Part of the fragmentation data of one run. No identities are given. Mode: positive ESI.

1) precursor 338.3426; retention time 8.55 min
m/z (Th)	I (%)
83.084	17
85.106	14
101.117	11
109.100	12
121.103	12
123.047	13
127.076	10
131.001	9
141.973	10
151.148	14
163.146	15
164.986	13
195.175	13
211.052	10
227.063	14
237.977	10
264.900	10
282.273	12
321.320	19
322.333	10
336.297	10
338.341	100

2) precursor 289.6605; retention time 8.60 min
m/z (Th)	I (%)
81.073	35
86.098	28
104.108	16
113.064	30
121.020	15
121.101	23
137.010	18
182.051	16
184.078	40
200.857	17
237.994	19
239.078	17
240.103	100
241.105	56
256.006	56
265.263	23
270.968	23
271.966	17
279.135	17
280.145	19
280.815	19
287.887	19

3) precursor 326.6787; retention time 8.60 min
m/z (Th)	I (%)
81.077	40
95.088	25
100.974	25
104.110	33
131.002	33
136.931	35
141.104	29
197.243	23
199.044	38
210.964	27
224.917	31
240.096	29
240.941	21
243.807	23
253.017	25
267.116	27
275.161	23
281.156	100
290.175	40
295.127	33
308.849	28
326.676	41

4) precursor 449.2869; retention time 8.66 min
m/z (Th)	I (%)
155.072	4
163.001	4
186.998	3
187.890	4
194.970	4
241.109	4
250.054	4
259.028	4
271.206	5
279.157	3
283.795	3
297.677	4
316.825	4
320.079	4
345.094	6
351.246	3
357.936	3
364.982	4
380.898	4
427.798	4
442.213	4
449.288	100

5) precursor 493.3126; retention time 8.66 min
m/z (Th)	I (%)
95.048	5
104.108	10
157.088	4
162.941	4
184.075	11
199.061	6
203.138	5
206.963	4
236.916	5
258.125	4
312.897	6
323.197	5
341.033	4
347.003	7
359.170	5
381.197	4
403.261	4
403.982	5
418.051	4
418.076	7
454.195	4
493.315	100

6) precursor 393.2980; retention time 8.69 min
m/z (Th)	I (%)
109.103	8
111.088	11
129.085	8
131.010	9
141.024	9
169.048	7
173.067	7
181.057	8
191.897	10
195.967	7
199.108	13
215.020	8
226.045	9
263.074	11
267.048	11
289.213	8
302.941	10
309.988	11
312.828	8
346.883	8
352.906	8
393.299	100

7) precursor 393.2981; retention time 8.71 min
m/z (Th)	I (%)
83.084	10
109.108	13
133.108	19
155.007	9
164.986	13
166.983	11
174.954	12
181.037	16
202.963	16
209.121	14
225.063	10
229.026	14
233.153	14
251.035	12
297.166	12
328.910	11
336.899	12
350.277	16
353.279	11
368.290	14
379.314	17
393.297	100

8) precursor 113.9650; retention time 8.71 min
m/z (Th)	I (%)
81.997	62
82.996	12
83.061	15
86.995	24
89.999	21
90.947	46
91.004	26
91.050	10
92.000	6
103.011	30
109.011	11
113.964	100

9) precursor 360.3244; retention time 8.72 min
m/z (Th)	I (%)
77.008	16
83.020	10
110.107	8
138.045	11
139.033	8
155.037	8
169.158	8
173.058	8
183.953	8
193.024	9
259.995	10
263.055	10
279.079	10
308.901	8
314.110	7
315.049	10
315.815	10
322.059	9
341.046	8
350.002	8
355.148	9
360.323	100

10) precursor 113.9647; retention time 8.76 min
m/z (Th)	I (%)
86.998	10
90.952	17
91.003	60
91.949	8
92.000	36
97.069	9
97.969	9
108.957	24
113.965	100

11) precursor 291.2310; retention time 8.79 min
m/z (Th)	I (%)
80.949	9
97.101	11
157.951	10
158.962	8
163.008	10
200.856	8
217.074	11
224.122	14
233.989	8
235.095	9
242.246	10
244.042	10
245.828	8
245.913	9
246.920	8
257.017	8
270.161	9
271.202	10
271.910	10
274.936	10
287.148	9
291.229	100

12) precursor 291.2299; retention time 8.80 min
m/z (Th)	I (%)
81.897	10
95.094	13
130.130	15
144.981	14
149.943	23
163.144	15
171.035	19
172.950	12
183.088	17
201.042	14
204.890	14
209.887	19
217.053	17
217.150	11
219.002	16
231.914	11
239.119	21
266.908	11
267.107	10
271.129	19
279.934	16
291.227	100

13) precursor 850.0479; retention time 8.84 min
m/z (Th)	I (%)
184.074	12
198.968	6
210.922	6
228.910	6
230.922	5
232.921	6
245.933	5
299.926	11
320.918	9
374.970	7
379.171	6
604.088	7
616.440	6
628.862	6
632.130	6
650.078	5
666.426	5
695.018	6
808.001	100
809.002	17
842.999	8
850.046	9

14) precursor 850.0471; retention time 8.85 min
m/z (Th)	I (%)
125.004	7
161.956	10
168.974	6
177.006	6
181.160	6
189.944	11
202.911	6
237.954	6
287.015	6
320.963	6
345.217	6
411.934	6
426.501	7
471.944	10
543.975	6
589.373	7
643.557	7
661.096	7
675.964	8
685.021	7
807.998	100
809.021	6

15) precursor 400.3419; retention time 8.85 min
m/z (Th)	I (%)
85.031	72
86.033	10
97.102	9
119.014	9
138.049	9
149.094	8
156.141	8
164.873	9
185.085	9
187.026	9
267.179	9
284.264	9
292.942	9
303.286	10
309.972	10
337.207	27
338.338	14
342.274	16
357.110	9
359.175	9
367.975	11
400.338	100

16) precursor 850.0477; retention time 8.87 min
m/z (Th)	I (%)
153.996	6
163.072	8
167.940	7
185.950	10
235.983	8
286.130	7
319.938	7
330.203	7
433.497	8
461.984	7
562.875	8
565.962	7
608.613	6
665.660	8
675.975	10
676.781	7
704.025	7
715.263	6
802.334	7
807.998	100
809.006	21
850.037	12

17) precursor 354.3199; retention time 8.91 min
m/z (Th)	I (%)
107.057	23
113.081	15
115.038	18
115.059	20
131.005	17
146.978	19
166.017	18
166.980	17
172.986	15
173.133	16
184.951	26
191.146	17
238.034	15
257.239	17
298.991	17
299.055	19
308.352	16
312.337	23
313.294	19
314.290	18
331.304	100
349.317	16

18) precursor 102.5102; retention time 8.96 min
m/z (Th)	I (%)
79.020	50
88.024	100
97.030	66

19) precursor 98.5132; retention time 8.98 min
m/z (Th)	I (%)
78.001	46
79.017	6
87.004	100
88.009	16
88.024	36
96.010	49
97.010	35

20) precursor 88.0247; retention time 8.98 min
m/z (Th)	I (%)
87.005	100
87.068	5

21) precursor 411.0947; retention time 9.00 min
m/z (Th)	I (%)
77.005	9
121.103	11
131.005	9
137.133	12
177.028	9
183.060	11
199.045	9
223.101	9
280.014	16
309.127	11
318.123	10
319.190	9
324.887	9
331.228	12
337.202	15
338.206	14
339.223	31
352.693	11
371.872	10
392.770	14
409.189	10
411.098	100

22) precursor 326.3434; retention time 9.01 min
m/z (Th)	I (%)
77.008	6
95.018	8
111.118	7
124.082	8
137.059	8
139.011	7
147.086	7
162.032	7
175.026	7
197.086	9
205.008	7
223.088	7
240.099	12
250.935	9
260.899	8
263.043	11
280.894	8
282.252	6
294.930	10
302.035	8
309.260	8
326.343	100

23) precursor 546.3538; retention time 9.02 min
m/z (Th)	I (%)
86.096	10
99.088	14
114.140	14
146.979	32
166.084	12
193.007	11
221.059	10
224.951	10
287.894	14
303.291	10
330.992	11
341.313	51
350.218	10
357.233	12
417.674	11
421.685	13
471.451	11
487.293	20
488.310	13
489.269	11
526.999	12
546.350	100

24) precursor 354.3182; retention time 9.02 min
m/z (Th)	I (%)
93.039	16
99.069	20
107.054	16
111.061	16
121.069	24
134.928	21
175.032	21
181.082	16
209.178	21
210.952	17
213.029	24
223.048	17
238.075	19
251.981	19
257.095	22
284.162	21
313.282	16
331.303	100
332.309	49
335.105	16
335.257	29
354.319	69

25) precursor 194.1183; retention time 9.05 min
m/z (Th)	I (%)
95.029	15
100.979	8
107.051	11
107.962	12
123.954	10
131.001	12
135.045	27
150.938	10
152.935	9
153.950	9
160.817	6
162.966	9
168.950	9
169.967	12
170.944	21
172.110	15
175.027	10
175.114	11
178.987	16
186.965	10
188.827	8
194.117	100

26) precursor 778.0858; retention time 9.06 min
m/z (Th)	I (%)
123.121	12
125.000	15
163.951	9
184.074	100
299.135	10
315.943	9
330.979	11
371.858	12
426.685	10
449.955	10
462.833	10
491.263	12
535.938	12
556.257	12
620.220	13
669.780	10
689.684	11
693.993	66
694.980	14
735.030	10
736.054	10
778.090	10

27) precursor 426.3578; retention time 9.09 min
m/z (Th)	I (%)
95.086	32
109.102	24
149.049	13
155.070	13
181.086	39
184.065	18
184.999	21
204.892	27
208.860	16
220.929	16
228.983	16
243.213	14
265.068	15
270.171	14
280.916	16
302.035	19
333.166	16
369.301	14
391.023	20
404.888	14
423.761	14
426.357	100

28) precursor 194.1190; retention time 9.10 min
m/z (Th)	I (%)
107.962	21
108.960	8
118.911	12
123.043	12
130.966	9
130.998	9
134.961	8
135.047	22
151.943	9
152.937	19
159.124	12
164.984	14
166.024	6
168.957	11
186.967	9
190.963	8
194.123	100

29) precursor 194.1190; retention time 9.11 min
m/z (Th)	I (%)
83.022	20
95.050	13
107.049	17
109.962	14
113.939	14
135.043	27
136.048	29
138.064	13
143.003	13
151.938	11
151.951	15
152.986	7
153.126	18
153.943	17
159.113	15
165.891	4
166.864	15
168.947	13
171.110	13
171.960	9
172.948	9
194.119	100

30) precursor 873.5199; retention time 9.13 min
m/z (Th)	I (%)
115.113	5
140.071	4
181.055	6
200.050	4
214.980	7
256.917	4
271.160	9
289.036	4
315.183	5
330.172	5
333.076	4
397.743	4
408.997	5
421.098	4
439.101	5
452.267	4
508.247	4
554.860	4
632.574	5
639.337	5
775.160	5
873.518	100

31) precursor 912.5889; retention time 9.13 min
m/z (Th)	I (%)
104.107	64
131.070	50
231.941	56
258.858	58
283.022	86
309.180	57
323.849	60
337.047	53
363.041	72
378.165	51
447.234	54
463.175	53
489.394	56
525.662	60
545.053	53
550.109	57
553.015	61
656.184	71
683.938	51
732.782	68
873.376	71
912.594	100

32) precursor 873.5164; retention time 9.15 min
m/z (Th)	I (%)
89.061	5
104.109	8
148.085	5
182.974	5
184.071	12
210.886	5
224.886	5
262.133	6
310.176	7
376.910	5
490.259	6
508.249	6
546.358	8
547.366	9
552.270	8
552.843	6
604.329	5
611.208	5
742.159	7
790.621	5
869.577	5
873.523	100

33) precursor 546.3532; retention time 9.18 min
m/z (Th)	I (%)
86.099	3
104.108	68
105.111	7
140.067	3
146.985	5
184.073	10
185.079	3
196.943	3
203.039	3
210.966	3
315.943	3
341.301	10
342.315	4
473.698	3
487.279	60
488.285	15
516.303	3
543.342	32
543.845	18
544.349	9
544.851	6
546.353	100

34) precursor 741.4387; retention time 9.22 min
m/z (Th)	I (%)
104.107	2
155.064	1
162.948	1
165.103	1
177.019	1
183.067	1
228.134	1
271.101	2
291.176	2
297.872	2
359.173	2
375.397	2
419.182	2
433.293	1
491.250	2
507.232	3
529.980	2
537.998	1
695.413	2
716.030	1
738.467	3
741.439	100

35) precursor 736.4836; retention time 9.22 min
m/z (Th)	I (%)
80.949	13
89.062	8
121.058	8
124.997	9
133.082	8
183.064	7
184.073	55
185.079	8
227.092	8
245.067	7
253.040	10
287.106	8
300.983	8
349.201	9
396.974	7
467.054	8
570.780	7
597.289	7
623.290	9
670.344	11
698.965	7
736.478	100

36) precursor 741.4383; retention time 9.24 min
m/z (Th)	I (%)
103.074	2
104.105	2
119.087	3
141.055	3
145.063	2
165.117	3
223.043	3
234.192	5
359.178	3
374.958	3
451.072	3
458.181	3
480.380	2
489.386	3
511.796	3
558.959	2
583.253	5
668.903	3
738.499	4
739.006	3
739.492	2
741.438	100

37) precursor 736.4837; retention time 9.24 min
m/z (Th)	I (%)
104.108	18
133.085	11
137.054	11
184.075	100
197.975	10
200.100	12
215.000	11
233.184	10
256.217	10
291.175	15
301.124	11
321.252	12
331.998	10
332.151	13
429.037	10
431.083	11
488.779	11
541.371	13
585.699	11
625.310	11
734.566	13
736.477	88

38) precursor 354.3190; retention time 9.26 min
m/z (Th)	I (%)
75.027	63
97.045	12
97.104	21
103.057	20
111.054	15
118.032	13
137.057	12
157.028	12
167.143	14
183.163	16
185.117	13
208.903	12
251.280	14
281.167	17
295.154	13
313.292	28
314.307	14
331.300	100
332.300	23
333.304	13
350.314	15
354.321	24

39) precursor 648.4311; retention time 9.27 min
m/z (Th)	I (%)
89.062	7
121.067	13
135.117	8
155.039	8
162.947	6
165.090	7
166.065	6
166.099	10
170.063	5
177.127	9
183.100	5
184.074	17
209.118	6
255.983	5
277.215	14
281.098	5
420.135	5
439.033	5
442.317	4
453.732	6
646.393	6
648.429	100

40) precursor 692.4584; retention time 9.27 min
m/z (Th)	I (%)
117.062	12
187.155	15
233.192	46
262.908	12
277.217	11
293.132	13
322.241	11
335.092	13
384.897	12
437.498	15
454.813	13
462.864	14
497.016	12
507.273	12
512.367	15
519.680	12
609.663	16
612.033	11
671.137	13
689.762	12
690.444	12
692.461	100

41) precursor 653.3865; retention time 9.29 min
m/z (Th)	I (%)
89.063	2
93.069	2
135.087	2
140.045	3
172.034	2
180.956	2
184.069	4
216.060	2
251.123	2
271.145	2
331.166	2
445.986	2
518.131	2
568.376	2
581.311	3
591.032	2
591.658	2
611.437	2
649.426	4
650.441	5
651.428	3
653.386	100

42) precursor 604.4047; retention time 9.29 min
m/z (Th)	I (%)
114.148	9
121.064	11
133.086	12
147.082	7
147.101	6
163.112	7
177.110	12
191.923	6
233.192	24
234.201	11
249.134	12
277.220	25
279.115	6
315.391	9
321.238	13
322.212	8
445.302	6
478.328	11
546.755	8
553.622	8
559.389	21
604.401	100

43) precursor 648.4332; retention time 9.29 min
m/z (Th)	I (%)
90.067	29
121.066	100
138.096	34
147.080	42
165.089	46
178.116	35
184.072	60
205.108	58
223.092	35
233.198	31
234.196	36
253.105	32
255.083	28
277.217	60
399.765	29
403.191	45
436.713	41
498.556	34
510.361	28
581.284	40
607.012	28
636.918	50

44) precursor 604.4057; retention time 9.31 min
m/z (Th)	I (%)
89.059	13
118.080	6
121.064	10
150.066	6
151.011	6
177.112	6
233.193	26
249.141	10
302.029	7
324.901	6
339.219	6
357.229	6
359.169	6
381.243	6
393.313	6
427.030	6
438.662	7
480.849	6
510.980	7
551.094	6
565.706	8
604.402	100

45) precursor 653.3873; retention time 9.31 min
m/z (Th)	I (%)
99.049	4
127.034	4
143.110	4
184.111	4
225.058	4
341.153	5
341.305	4
351.208	6
373.733	4
375.000	4
391.985	5
392.218	4
419.195	5
518.653	6
557.187	5
557.931	5
573.123	4
573.372	4
624.746	6
650.182	5
650.442	19
653.391	100

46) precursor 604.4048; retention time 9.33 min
m/z (Th)	I (%)
87.049	13
123.086	14
133.086	14
135.004	14
147.084	14
162.084	13
163.073	18
177.112	17
188.854	14
189.894	15
198.993	15
208.887	14
233.192	13
242.302	19
272.125	16
275.902	14
297.052	14
313.012	15
421.227	14
447.254	22
582.271	14
604.408	100

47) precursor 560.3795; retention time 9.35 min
m/z (Th)	I (%)
122.076	9
155.107	11
165.092	19
199.973	12
214.114	10
217.175	9
233.194	16
249.094	14
250.789	9
331.133	9
336.976	14
353.884	11
387.201	10
398.930	10
403.226	11
437.040	14
515.348	13
533.372	10
537.699	10
544.948	16
558.378	9
560.383	100

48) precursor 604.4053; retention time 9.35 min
m/z (Th)	I (%)
108.054	10
147.085	11
181.052	9
211.014	13
216.989	11
225.112	12
227.064	16
233.189	20
243.941	10
263.172	13
265.259	14
278.217	10
288.919	15
435.786	11
439.068	10
445.105	13
465.274	19
477.264	11
497.370	10
536.758	10
581.068	9
604.407	100

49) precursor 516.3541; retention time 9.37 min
m/z (Th)	I (%)
89.062	14
103.075	8
132.988	8
155.005	8
194.992	8
195.097	10
198.895	10
210.037	9
246.984	8
275.122	8
276.938	8
277.210	12
301.069	8
310.021	8
311.105	13
365.246	8
374.935	10
380.808	7
399.245	8
471.330	9
471.722	9
516.356	100

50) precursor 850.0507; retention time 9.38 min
m/z (Th)	I (%)
151.943	8
181.028	7
224.926	8
232.916	7
245.936	13
256.964	9
266.004	7
288.931	8
297.933	11
315.940	8
328.976	12
441.247	7
447.995	8
592.214	11
612.636	9
675.974	10
804.005	8
807.783	10
807.999	100
808.994	21
848.422	10
850.054	21

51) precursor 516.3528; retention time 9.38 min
m/z (Th)	I (%)
99.081	19
121.067	21
123.043	24
129.055	19
133.090	28
140.014	25
165.088	30
185.022	19
187.098	19
188.010	23
197.083	23
205.082	19
211.051	27
278.226	33
305.249	19
371.208	19
433.838	20
471.330	40
474.760	24
477.072	22
478.333	24
516.352	100

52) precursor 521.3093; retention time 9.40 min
m/z (Th)	I (%)
123.046	4
140.066	3
184.072	6
214.113	2
240.092	2
253.098	3
322.024	2
333.139	4
339.217	2
350.907	2
367.118	2
418.744	3
427.850	4
429.879	2
431.826	3
444.346	3
446.801	2
451.492	2
498.486	3
498.983	3
519.144	2
521.306	100

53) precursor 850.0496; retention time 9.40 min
m/z (Th)	I (%)
104.109	8
124.997	8
184.073	25
189.043	8
202.120	7
207.138	7
247.936	8
276.975	6
299.934	7
356.938	7
431.954	6
441.990	7
444.156	8
467.218	6
478.330	9
502.334	12
542.788	8
675.983	8
695.597	7
807.999	100
809.003	17
850.051	16

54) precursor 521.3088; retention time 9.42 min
m/z (Th)	I (%)
86.099	5
149.117	6
155.143	7
159.116	5
171.030	6
175.032	5
184.075	6
192.885	5
213.045	5
236.888	5
305.086	5
316.958	5
318.954	5
335.191	5
361.231	5
365.194	6
428.227	5
439.087	5
446.525	10
463.174	5
484.237	5
521.310	100

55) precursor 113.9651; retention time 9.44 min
m/z (Th)	I (%)
82.994	12
90.950	32
91.003	43
92.000	54
98.978	9
100.006	10
101.006	10
103.014	14
108.008	4
112.016	10
113.966	100

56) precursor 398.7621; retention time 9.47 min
m/z (Th)	I (%)
84.959	11
85.102	13
99.987	12
125.002	31
135.047	16
168.981	17
171.050	13
184.075	11
205.106	12
211.888	13
242.235	11
319.192	14
331.226	13
337.205	100
338.201	11
338.344	12
339.218	17
356.762	12
357.225	12
357.998	17
361.061	13
398.758	12

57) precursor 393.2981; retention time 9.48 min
m/z (Th)	I (%)
121.972	4
135.114	7
188.957	6
189.070	5
209.023	6
209.073	6
222.986	5
227.045	5
252.838	6
268.993	5
283.142	7
298.033	6
308.080	6
310.859	5
334.873	5
346.161	5
347.195	5
349.177	5
351.997	5
366.071	5
369.282	6
393.300	100

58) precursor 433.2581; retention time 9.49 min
m/z (Th)	I (%)
84.090	7
138.990	5
159.119	4
172.994	5
179.004	6
180.983	4
203.924	4
219.102	6
223.052	4
292.063	4
321.131	4
327.159	5
337.209	7
362.021	8
363.169	5
381.142	4
393.299	10
401.986	5
404.361	5
413.276	5
431.221	4
433.257	100

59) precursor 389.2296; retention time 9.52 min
m/z (Th)	I (%)
115.075	7
118.039	7
131.004	7
137.012	7
175.032	7
181.082	6
248.996	8
250.153	6
256.047	7
261.072	7
262.866	7
274.884	7
313.847	6
320.828	6
326.879	9
348.238	7
353.392	7
361.115	10
364.925	6
367.016	8
369.962	10
389.229	100

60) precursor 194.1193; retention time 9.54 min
m/z (Th)	I (%)
83.088	21
99.988	13
100.977	15
107.960	19
109.956	14
114.070	15
116.981	13
135.045	30
137.100	15
137.966	12
150.984	11
151.060	16
151.945	7
152.931	10
152.975	22
155.976	9
169.987	13
175.118	16
176.030	13
188.986	12
194.121	100

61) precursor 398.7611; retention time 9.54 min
m/z (Th)	I (%)
115.961	20
124.998	33
157.084	18
167.025	18
185.073	22
185.112	17
197.977	18
228.991	21
279.098	18
287.987	19
295.984	19
311.295	27
313.197	19
319.189	65
321.322	22
333.017	27
337.213	100
338.206	40
339.216	18
343.987	18
349.215	20
351.841	21

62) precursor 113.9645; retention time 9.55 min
m/z (Th)	I (%)
81.996	26
89.930	6
89.953	10
90.949	33
91.005	63
91.954	13
92.001	76
100.007	26
100.945	33
113.966	100

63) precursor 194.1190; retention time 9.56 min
m/z (Th)	I (%)
83.010	15
86.001	8
107.957	16
108.965	9
127.961	12
132.968	13
135.043	19
138.066	20
151.954	16
152.951	12
153.950	9
165.990	14
166.128	14
167.070	12
169.962	31
171.968	11
190.994	16
194.118	100

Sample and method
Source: Mus musculus
MS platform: maXis 4G
Preparation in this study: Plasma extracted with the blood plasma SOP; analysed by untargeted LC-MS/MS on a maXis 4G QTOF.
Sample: group: specific-pathogen-free mouse
Project: Nobel twin study blood plasma
